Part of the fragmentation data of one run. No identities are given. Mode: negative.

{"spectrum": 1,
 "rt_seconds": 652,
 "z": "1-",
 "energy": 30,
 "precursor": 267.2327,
 "mass_to_charge": [264.797,267.233],
 "y": [6,100]}

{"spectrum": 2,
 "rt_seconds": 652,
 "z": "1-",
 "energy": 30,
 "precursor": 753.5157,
 "mass_to_charge": [258.232,269.249,270.252,271.253,277.218,301.218,302.221,303.223,304.229,753.520],
 "y": [18,47,60,40,26,51,100,74,22,28]}

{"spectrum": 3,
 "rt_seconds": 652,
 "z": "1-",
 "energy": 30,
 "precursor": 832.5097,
 "mass_to_charge": [140.011,257.228,269.249,279.225,301.217,302.219,354.180,466.296,750.506],
 "y": [5,18,68,5,100,6,4,11,29]}

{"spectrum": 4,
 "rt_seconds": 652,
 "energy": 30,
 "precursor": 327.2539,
 "mass_to_charge": [51.238,57.470,59.014,75.388,80.176,83.631,87.627,205.052,327.256],
 "y": [21,15,44,15,16,16,19,15,100]}

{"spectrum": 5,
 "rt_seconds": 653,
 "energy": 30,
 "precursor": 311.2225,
 "mass_to_charge": [223.206,311.223],
 "y": [43,100]}

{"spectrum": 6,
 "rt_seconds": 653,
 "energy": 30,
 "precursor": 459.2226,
 "mass_to_charge": [59.014,191.225,288.159],
 "y": [100,25,33]}

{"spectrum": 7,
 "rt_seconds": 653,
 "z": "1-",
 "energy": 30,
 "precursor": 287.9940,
 "mass_to_charge": [59.014,185.963,203.974,227.972],
 "y": [100,5,11,12]}

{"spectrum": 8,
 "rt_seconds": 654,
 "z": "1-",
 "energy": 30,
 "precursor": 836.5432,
 "mass_to_charge": [297.284,301.219,398.225,529.779,682.838,836.536],
 "y": [66,100,30,30,32,51]}

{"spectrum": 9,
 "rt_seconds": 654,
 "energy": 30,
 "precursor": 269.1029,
 "mass_to_charge": [269.142,269.176,269.213,269.249],
 "y": [14,33,100,98]}

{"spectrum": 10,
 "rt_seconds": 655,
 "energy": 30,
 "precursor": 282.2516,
 "mass_to_charge": [56.573,74.320,81.137,82.157,94.732,110.342,110.774,159.656,282.252],
 "y": [7,7,7,6,6,7,7,7,100]}

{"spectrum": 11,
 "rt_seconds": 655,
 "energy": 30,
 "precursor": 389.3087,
 "mass_to_charge": [59.014,63.178,69.348,220.152,316.431],
 "y": [100,6,6,6,7]}

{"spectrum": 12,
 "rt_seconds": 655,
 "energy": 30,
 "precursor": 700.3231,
 "mass_to_charge": [239.201,251.201,253.218,255.232,265.218,267.233,269.249,279.232,281.249,312.291],
 "y": [10,38,22,23,100,42,16,33,43,11]}

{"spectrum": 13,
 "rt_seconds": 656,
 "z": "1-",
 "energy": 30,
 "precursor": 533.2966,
 "mass_to_charge": [59.014,80.078,97.066,434.459,458.087],
 "y": [98,59,100,71,78]}

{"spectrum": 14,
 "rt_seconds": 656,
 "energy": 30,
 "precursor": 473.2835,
 "mass_to_charge": [59.014,87.009,468.052,473.283],
 "y": [18,12,5,100]}

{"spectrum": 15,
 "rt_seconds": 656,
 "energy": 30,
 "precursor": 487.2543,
 "mass_to_charge": [59.014,116.022,181.926,350.369],
 "y": [100,22,24,24]}

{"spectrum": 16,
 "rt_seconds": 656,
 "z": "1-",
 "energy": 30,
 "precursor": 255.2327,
 "mass_to_charge": [87.009,255.232],
 "y": [1,100]}

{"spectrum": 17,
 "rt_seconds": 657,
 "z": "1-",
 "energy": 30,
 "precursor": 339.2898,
 "mass_to_charge": [60.970,84.904,103.047,221.050,339.287],
 "y": [8,9,8,9,100]}

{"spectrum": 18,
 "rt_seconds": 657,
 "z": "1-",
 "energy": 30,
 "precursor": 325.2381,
 "mass_to_charge": [281.212,325.238],
 "y": [39,100]}

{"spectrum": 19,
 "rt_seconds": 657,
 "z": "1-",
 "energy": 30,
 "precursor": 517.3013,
 "mass_to_charge": [59.014,97.066,127.040,149.171,234.099,325.800],
 "y": [100,40,34,34,43,34]}

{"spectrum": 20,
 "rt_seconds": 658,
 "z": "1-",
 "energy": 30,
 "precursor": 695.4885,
 "mass_to_charge": [73.554,101.781,102.240,109.545,357.863],
 "y": [89,85,100,93,93]}

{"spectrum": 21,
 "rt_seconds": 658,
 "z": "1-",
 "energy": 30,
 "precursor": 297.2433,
 "mass_to_charge": [73.029,90.935,297.243],
 "y": [5,4,100]}

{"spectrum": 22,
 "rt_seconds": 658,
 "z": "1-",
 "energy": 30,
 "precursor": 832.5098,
 "mass_to_charge": [257.229,269.248,269.274,301.217,302.220,466.295,648.125,750.506,756.788],
 "y": [12,47,4,100,8,10,5,20,5]}

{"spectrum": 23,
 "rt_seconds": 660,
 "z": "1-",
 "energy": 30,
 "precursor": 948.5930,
 "mass_to_charge": [112.737,132.684,141.017,315.779,582.463],
 "y": [10,10,100,10,11]}

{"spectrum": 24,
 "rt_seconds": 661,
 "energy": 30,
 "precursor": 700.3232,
 "mass_to_charge": [251.202,253.217,267.233,268.237,269.250,281.249,282.253,312.292,548.084,587.011],
 "y": [60,30,100,23,20,96,24,27,6,8]}

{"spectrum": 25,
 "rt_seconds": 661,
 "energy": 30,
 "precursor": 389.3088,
 "mass_to_charge": [59.014,68.130,87.009,110.775,136.325],
 "y": [100,6,9,7,6]}

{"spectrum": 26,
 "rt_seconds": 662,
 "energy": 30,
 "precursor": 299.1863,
 "mass_to_charge": [59.014,62.959,77.092,87.009,87.045,281.740,299.189],
 "y": [65,34,33,66,37,32,100]}

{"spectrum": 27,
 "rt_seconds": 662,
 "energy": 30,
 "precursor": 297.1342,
 "mass_to_charge": [113.925],
 "y": [100]}

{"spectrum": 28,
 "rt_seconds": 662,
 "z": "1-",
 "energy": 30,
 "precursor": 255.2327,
 "mass_to_charge": [87.009,255.232],
 "y": [1,100]}

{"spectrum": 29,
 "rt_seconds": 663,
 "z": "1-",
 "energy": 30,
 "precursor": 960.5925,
 "mass_to_charge": [141.017,158.205,282.341,362.363],
 "y": [100,5,5,6]}

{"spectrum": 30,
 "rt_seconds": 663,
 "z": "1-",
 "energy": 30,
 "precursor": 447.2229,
 "mass_to_charge": [59.014,71.312,79.755,94.074,112.895,119.520,123.814,214.513,232.368],
 "y": [100,49,43,38,46,47,49,52,44]}

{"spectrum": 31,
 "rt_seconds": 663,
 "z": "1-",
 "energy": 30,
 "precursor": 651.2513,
 "mass_to_charge": [174.153,230.769,276.924,293.071,361.132,521.160,593.437],
 "y": [14,10,14,100,64,14,12]}

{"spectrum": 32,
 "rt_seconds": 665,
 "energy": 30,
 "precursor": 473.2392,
 "mass_to_charge": [59.014,99.046,102.860],
 "y": [100,24,25]}

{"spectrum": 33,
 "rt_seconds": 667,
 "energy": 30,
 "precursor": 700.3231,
 "mass_to_charge": [110.986,251.201,253.218,267.233,267.270,268.237,281.248,282.251,435.249,540.604],
 "y": [7,3,12,66,3,16,100,33,3,3]}

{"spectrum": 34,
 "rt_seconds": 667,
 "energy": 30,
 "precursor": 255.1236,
 "mass_to_charge": [255.123,255.163,255.197,255.232,255.260],
 "y": [1,1,11,100,2]}

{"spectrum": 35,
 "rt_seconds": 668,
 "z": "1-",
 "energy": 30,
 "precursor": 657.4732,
 "mass_to_charge": [77.424,146.794,342.335,583.701],
 "y": [88,80,89,100]}

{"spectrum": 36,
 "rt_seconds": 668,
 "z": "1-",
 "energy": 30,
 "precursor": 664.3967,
 "mass_to_charge": [102.121,227.198,235.257,255.232,280.987,359.185,359.240,360.189,391.175,563.337],
 "y": [3,5,3,4,3,100,7,11,10,7]}

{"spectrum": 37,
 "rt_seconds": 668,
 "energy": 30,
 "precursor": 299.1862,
 "mass_to_charge": [59.014,87.009,299.189],
 "y": [66,70,100]}

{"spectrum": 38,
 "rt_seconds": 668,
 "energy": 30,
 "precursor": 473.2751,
 "mass_to_charge": [59.014,97.066,127.075,325.849],
 "y": [100,21,27,20]}

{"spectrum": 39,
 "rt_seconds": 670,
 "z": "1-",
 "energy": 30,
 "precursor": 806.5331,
 "mass_to_charge": [256.237,257.229,267.234,268.238,295.264,296.268,297.273,301.217,302.220,303.225],
 "y": [10,23,14,19,33,28,10,100,40,12]}

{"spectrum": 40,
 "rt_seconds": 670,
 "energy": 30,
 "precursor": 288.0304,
 "mass_to_charge": [59.014,185.963,203.973,227.973,228.979],
 "y": [100,3,11,13,4]}

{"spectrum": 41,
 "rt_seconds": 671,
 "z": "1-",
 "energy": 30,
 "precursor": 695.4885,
 "mass_to_charge": [79.526,94.458,94.966,98.972,116.212,137.686,149.290,212.503],
 "y": [93,99,93,87,82,100,91,93]}

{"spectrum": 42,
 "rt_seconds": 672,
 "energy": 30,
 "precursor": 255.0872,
 "mass_to_charge": [234.134,255.090],
 "y": [83,100]}

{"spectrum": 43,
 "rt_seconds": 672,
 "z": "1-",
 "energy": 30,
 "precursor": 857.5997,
 "mass_to_charge": [267.234,268.237,269.243,303.235,304.237,305.248,306.251,307.256,308.258,783.569],
 "y": [43,26,22,26,51,76,100,36,20,31]}

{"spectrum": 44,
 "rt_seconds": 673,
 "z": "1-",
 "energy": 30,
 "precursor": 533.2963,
 "mass_to_charge": [59.014,69.903,86.082,136.833,424.517],
 "y": [100,81,81,73,85]}

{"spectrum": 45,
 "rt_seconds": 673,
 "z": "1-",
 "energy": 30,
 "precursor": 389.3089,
 "mass_to_charge": [57.035,59.014,79.880,193.126],
 "y": [5,100,6,6]}

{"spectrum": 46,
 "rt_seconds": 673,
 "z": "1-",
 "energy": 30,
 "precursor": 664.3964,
 "mass_to_charge": [81.946,148.002,197.098,227.201,228.206,310.307,359.184,563.337],
 "y": [8,8,7,11,17,8,100,11]}

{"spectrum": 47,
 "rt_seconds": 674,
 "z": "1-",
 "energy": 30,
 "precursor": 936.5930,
 "mass_to_charge": [104.672,107.598,141.017,152.493,192.413],
 "y": [7,6,100,7,7]}

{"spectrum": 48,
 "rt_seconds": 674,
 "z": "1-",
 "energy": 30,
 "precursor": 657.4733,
 "mass_to_charge": [106.961,259.942,264.884,512.847],
 "y": [86,78,100,96]}

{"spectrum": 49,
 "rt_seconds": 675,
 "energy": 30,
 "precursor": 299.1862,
 "mass_to_charge": [57.035,59.014,69.098,85.030,87.009,299.190],
 "y": [48,70,32,36,69,100]}

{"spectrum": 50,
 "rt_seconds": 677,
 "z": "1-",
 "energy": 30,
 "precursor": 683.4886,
 "mass_to_charge": [76.322,147.393,647.334],
 "y": [96,98,100]}

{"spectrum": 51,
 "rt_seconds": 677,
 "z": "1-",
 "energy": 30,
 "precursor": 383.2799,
 "mass_to_charge": [102.121,104.074,221.881,295.358,383.283],
 "y": [35,33,32,36,100]}

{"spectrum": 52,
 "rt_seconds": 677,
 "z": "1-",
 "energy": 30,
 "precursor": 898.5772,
 "mass_to_charge": [128.268,141.017,260.628,548.469],
 "y": [27,100,26,22]}

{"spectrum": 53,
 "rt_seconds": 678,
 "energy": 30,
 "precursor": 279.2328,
 "mass_to_charge": [176.451,279.232],
 "y": [7,100]}

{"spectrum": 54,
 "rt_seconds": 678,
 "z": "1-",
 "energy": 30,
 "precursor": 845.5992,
 "mass_to_charge": [150.017,279.233,280.236,281.243,282.250,283.255,284.260,448.334,770.562,771.564],
 "y": [5,61,100,84,51,28,5,5,6,35]}

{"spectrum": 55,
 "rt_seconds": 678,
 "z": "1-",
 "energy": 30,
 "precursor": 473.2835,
 "mass_to_charge": [59.014,97.052,297.760,325.986,473.283],
 "y": [40,8,8,10,100]}

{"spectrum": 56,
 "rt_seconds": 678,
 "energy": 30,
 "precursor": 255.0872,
 "mass_to_charge": [87.008],
 "y": [100]}

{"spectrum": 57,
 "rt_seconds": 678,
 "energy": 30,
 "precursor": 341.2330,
 "mass_to_charge": [59.014,341.230],
 "y": [54,100]}

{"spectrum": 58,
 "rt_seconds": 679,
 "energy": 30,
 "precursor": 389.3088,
 "mass_to_charge": [55.259,59.014],
 "y": [6,100]}

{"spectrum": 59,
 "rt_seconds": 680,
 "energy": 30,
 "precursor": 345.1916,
 "mass_to_charge": [53.304,59.014,64.568,73.811,82.127,83.221,87.009,97.066,176.579],
 "y": [25,100,24,23,22,21,24,29,25]}

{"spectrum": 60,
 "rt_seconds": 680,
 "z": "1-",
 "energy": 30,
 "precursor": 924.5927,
 "mass_to_charge": [137.934,141.017,279.234,442.535],
 "y": [7,100,9,7]}

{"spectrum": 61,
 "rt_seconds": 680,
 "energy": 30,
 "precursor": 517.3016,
 "mass_to_charge": [59.014,112.987,120.243],
 "y": [100,42,41]}

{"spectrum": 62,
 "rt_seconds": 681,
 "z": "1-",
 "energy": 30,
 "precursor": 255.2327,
 "mass_to_charge": [87.009,255.232],
 "y": [1,100]}

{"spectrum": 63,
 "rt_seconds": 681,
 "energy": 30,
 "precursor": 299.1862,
 "mass_to_charge": [59.014,87.009,128.133,299.188],
 "y": [100,59,43,97]}

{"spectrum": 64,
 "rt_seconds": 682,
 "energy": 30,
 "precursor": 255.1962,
 "mass_to_charge": [56.077,255.196],
 "y": [5,100]}

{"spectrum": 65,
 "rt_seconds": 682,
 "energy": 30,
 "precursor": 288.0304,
 "mass_to_charge": [50.938,59.014,162.839,185.964,203.952,203.972,209.010,227.973,228.981],
 "y": [2,100,2,7,3,12,3,12,5]}

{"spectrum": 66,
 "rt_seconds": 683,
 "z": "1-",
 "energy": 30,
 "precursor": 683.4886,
 "mass_to_charge": [103.823,214.582],
 "y": [100,100]}

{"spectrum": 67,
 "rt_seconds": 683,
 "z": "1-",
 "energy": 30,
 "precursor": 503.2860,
 "mass_to_charge": [59.014,62.095,72.007,73.077,93.986],
 "y": [100,37,36,35,32]}

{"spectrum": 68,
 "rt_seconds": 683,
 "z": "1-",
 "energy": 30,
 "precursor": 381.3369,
 "mass_to_charge": [71.850,109.827,111.967,125.597,127.291,301.408,381.335],
 "y": [15,17,15,17,14,18,100]}

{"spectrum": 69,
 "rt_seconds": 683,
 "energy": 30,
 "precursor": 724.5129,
 "mass_to_charge": [269.249,305.250],
 "y": [89,100]}

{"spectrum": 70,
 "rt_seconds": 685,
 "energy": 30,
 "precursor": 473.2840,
 "mass_to_charge": [59.014,87.009,157.090,224.281,473.282],
 "y": [31,12,8,8,100]}

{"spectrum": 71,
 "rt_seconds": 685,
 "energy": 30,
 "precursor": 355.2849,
 "mass_to_charge": [50.964,59.014,66.050,297.241,355.288],
 "y": [36,100,39,38,93]}

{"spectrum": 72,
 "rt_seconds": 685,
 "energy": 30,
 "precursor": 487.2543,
 "mass_to_charge": [53.148,59.014,70.044,236.064],
 "y": [35,100,30,33]}

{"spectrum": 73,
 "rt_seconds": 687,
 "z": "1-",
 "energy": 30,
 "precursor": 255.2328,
 "mass_to_charge": [87.009,255.232],
 "y": [1,100]}

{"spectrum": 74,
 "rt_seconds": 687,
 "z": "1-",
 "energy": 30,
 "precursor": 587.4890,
 "mass_to_charge": [139.031,197.185,258.180,336.214,472.721,487.003],
 "y": [97,82,88,100,99,91]}

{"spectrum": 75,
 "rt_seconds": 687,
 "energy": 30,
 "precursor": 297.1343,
 "mass_to_charge": [59.014],
 "y": [100]}

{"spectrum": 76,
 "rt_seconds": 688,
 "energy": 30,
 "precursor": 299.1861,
 "mass_to_charge": [57.070,59.014,87.009,113.061,139.971,299.189],
 "y": [31,100,42,51,32,81]}

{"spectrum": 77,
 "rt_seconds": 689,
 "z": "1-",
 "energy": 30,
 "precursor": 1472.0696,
 "mass_to_charge": [239.203,253.217,255.233,269.249,277.216,281.251,584.051,589.046,688.495],
 "y": [7,100,28,9,10,9,7,8,22]}

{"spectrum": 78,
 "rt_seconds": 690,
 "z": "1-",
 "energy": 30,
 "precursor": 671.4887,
 "mass_to_charge": [190.002,277.141,396.702,486.548],
 "y": [95,100,82,89]}

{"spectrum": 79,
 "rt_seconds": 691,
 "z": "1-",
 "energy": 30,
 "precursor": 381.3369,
 "mass_to_charge": [100.894,101.062,131.172,306.247,381.341],
 "y": [14,15,12,13,100]}

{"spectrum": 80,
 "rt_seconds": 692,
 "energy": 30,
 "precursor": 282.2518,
 "mass_to_charge": [68.560,74.689,282.252],
 "y": [9,10,100]}

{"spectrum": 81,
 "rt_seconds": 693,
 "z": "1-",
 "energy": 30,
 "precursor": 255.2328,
 "mass_to_charge": [87.008,255.232],
 "y": [1,100]}

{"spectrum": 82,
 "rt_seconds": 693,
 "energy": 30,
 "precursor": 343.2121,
 "mass_to_charge": [59.014,69.983,73.029,87.009,99.046,113.061,157.115,343.210],
 "y": [100,31,40,41,38,41,33,51]}

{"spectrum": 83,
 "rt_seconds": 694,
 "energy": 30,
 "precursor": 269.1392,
 "mass_to_charge": [99.120],
 "y": [100]}

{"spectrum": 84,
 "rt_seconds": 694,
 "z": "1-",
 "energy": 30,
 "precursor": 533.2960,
 "mass_to_charge": [59.014,97.066,202.866,324.867,442.314],
 "y": [100,79,65,74,70]}

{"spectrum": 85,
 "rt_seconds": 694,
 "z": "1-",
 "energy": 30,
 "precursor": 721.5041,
 "mass_to_charge": [132.474,188.817,230.496],
 "y": [93,100,93]}

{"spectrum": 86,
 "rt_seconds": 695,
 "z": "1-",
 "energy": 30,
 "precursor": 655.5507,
 "mass_to_charge": [114.440,117.002,176.662,189.418,269.271,274.370,401.769],
 "y": [78,77,88,82,96,100,89]}

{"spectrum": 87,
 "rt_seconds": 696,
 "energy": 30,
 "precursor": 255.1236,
 "mass_to_charge": [129.055,255.124],
 "y": [48,100]}

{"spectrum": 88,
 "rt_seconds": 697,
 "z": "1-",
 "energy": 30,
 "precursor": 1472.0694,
 "mass_to_charge": [199.802,253.217,267.233,277.219,279.233,281.250,295.161,355.410,681.940,714.507],
 "y": [16,100,37,36,44,65,17,20,19,68]}

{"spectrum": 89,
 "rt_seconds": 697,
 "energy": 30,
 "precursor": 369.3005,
 "mass_to_charge": [59.014,236.133,280.938,369.306],
 "y": [49,18,19,100]}

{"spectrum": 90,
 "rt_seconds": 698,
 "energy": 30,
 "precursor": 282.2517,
 "mass_to_charge": [67.013,125.309,127.106,131.727,282.252],
 "y": [7,8,7,7,100]}

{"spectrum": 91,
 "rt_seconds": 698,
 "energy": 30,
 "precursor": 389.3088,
 "mass_to_charge": [59.014,99.046,150.805,289.269],
 "y": [100,7,5,6]}

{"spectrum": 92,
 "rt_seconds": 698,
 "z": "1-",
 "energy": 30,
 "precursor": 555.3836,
 "mass_to_charge": [61.710,145.416,151.126,168.514,307.082,555.385],
 "y": [6,2,2,2,2,100]}

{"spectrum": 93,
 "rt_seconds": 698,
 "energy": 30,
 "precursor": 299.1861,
 "mass_to_charge": [57.035,59.014,87.009,105.913,111.888,217.002,299.189],
 "y": [45,84,83,37,33,62,100]}

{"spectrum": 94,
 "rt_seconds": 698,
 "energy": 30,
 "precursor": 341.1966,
 "mass_to_charge": [59.014,87.009,341.193],
 "y": [100,91,61]}

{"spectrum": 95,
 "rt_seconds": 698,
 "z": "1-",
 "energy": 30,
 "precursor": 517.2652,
 "mass_to_charge": [59.014,107.349,117.909,147.096,184.752],
 "y": [100,48,45,45,52]}

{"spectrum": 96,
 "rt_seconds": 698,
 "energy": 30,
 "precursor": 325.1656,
 "mass_to_charge": [281.212],
 "y": [100]}

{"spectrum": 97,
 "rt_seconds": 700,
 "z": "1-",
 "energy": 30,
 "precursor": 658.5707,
 "mass_to_charge": [119.930,200.819,306.060,493.185,629.687],
 "y": [92,98,90,100,89]}

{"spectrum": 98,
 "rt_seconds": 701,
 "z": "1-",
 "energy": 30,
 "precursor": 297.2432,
 "mass_to_charge": [297.175,297.207,297.244,297.281],
 "y": [5,4,100,12]}

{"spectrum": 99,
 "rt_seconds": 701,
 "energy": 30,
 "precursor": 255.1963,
 "mass_to_charge": [255.123,255.162,255.196,255.232,255.260],
 "y": [2,1,14,100,1]}

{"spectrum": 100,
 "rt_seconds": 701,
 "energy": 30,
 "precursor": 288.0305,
 "mass_to_charge": [59.014,140.119,185.964,203.973,227.974,228.981],
 "y": [100,2,5,11,12,4]}

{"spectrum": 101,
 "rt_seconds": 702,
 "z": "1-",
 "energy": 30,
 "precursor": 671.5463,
 "mass_to_charge": [93.875,298.238,433.126,503.933],
 "y": [91,96,100,87]}

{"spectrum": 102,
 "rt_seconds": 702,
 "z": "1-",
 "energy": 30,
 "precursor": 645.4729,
 "mass_to_charge": [74.424,94.405,114.213,125.462,410.273,471.537,528.800],
 "y": [83,87,81,86,87,100,86]}

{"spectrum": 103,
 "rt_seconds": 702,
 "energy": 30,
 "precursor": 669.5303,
 "mass_to_charge": [184.981,279.880,468.384,547.341],
 "y": [81,100,87,91]}

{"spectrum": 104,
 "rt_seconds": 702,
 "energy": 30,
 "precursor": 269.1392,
 "mass_to_charge": [267.257],
 "y": [100]}

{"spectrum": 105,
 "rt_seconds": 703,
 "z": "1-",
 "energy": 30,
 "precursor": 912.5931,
 "mass_to_charge": [124.429,141.017,185.209,255.158,283.640],
 "y": [13,100,14,13,13]}

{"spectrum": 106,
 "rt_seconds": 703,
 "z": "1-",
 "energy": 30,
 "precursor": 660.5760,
 "mass_to_charge": [113.089,191.193,266.419],
 "y": [100,92,82]}

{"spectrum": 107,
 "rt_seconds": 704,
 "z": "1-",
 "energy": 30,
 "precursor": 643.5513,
 "mass_to_charge": [108.072,193.757,345.132,521.391],
 "y": [92,81,100,91]}

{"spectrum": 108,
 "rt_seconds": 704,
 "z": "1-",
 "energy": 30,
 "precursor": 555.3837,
 "mass_to_charge": [72.973,225.120,357.945,555.385],
 "y": [5,6,6,100]}

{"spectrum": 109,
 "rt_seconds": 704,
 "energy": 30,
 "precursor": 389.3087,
 "mass_to_charge": [59.014,87.009,199.499],
 "y": [100,8,5]}

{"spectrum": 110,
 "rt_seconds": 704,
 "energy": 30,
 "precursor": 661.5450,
 "mass_to_charge": [148.881,215.926,431.439,578.080],
 "y": [83,93,91,100]}

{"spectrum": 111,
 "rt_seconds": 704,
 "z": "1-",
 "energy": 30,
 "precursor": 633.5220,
 "mass_to_charge": [120.657,204.941,327.357],
 "y": [77,94,100]}

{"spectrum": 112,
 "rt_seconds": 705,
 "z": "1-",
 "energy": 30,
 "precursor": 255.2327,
 "mass_to_charge": [87.008,255.232],
 "y": [1,100]}

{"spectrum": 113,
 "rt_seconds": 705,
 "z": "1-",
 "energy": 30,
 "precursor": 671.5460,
 "mass_to_charge": [75.009,97.689,108.034,303.662,321.066],
 "y": [100,36,45,42,47]}

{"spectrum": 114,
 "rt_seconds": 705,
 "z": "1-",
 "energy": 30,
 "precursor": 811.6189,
 "mass_to_charge": [168.043,241.217,242.221,288.292,289.295,466.294,737.583,738.586],
 "y": [2,37,2,100,6,5,22,3]}

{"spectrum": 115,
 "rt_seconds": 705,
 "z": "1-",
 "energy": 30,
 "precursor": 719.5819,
 "mass_to_charge": [84.615,108.533,121.029,122.034],
 "y": [5,5,100,5]}

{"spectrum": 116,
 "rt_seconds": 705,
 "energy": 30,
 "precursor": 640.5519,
 "mass_to_charge": [73.730,83.105,84.602,90.210,94.997,173.026,229.612,347.456],
 "y": [50,46,41,56,100,59,47,45]}

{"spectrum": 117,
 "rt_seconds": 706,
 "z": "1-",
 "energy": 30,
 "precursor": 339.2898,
 "mass_to_charge": [170.056,339.292],
 "y": [10,100]}

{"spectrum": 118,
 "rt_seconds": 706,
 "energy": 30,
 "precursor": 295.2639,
 "mass_to_charge": [94.907,167.019,229.757,295.264],
 "y": [14,15,14,100]}

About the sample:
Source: Caenorhabditis elegans
Mass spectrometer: Thermo Orbitrap ID-X Tribrid
Method: negative mode lipidomics, C18
Time: day 1 adult
Material: whole worms (day 1 adults)
Genotype: wild type
Medium: NGM plates with OP50, 51 mM NaCl
Run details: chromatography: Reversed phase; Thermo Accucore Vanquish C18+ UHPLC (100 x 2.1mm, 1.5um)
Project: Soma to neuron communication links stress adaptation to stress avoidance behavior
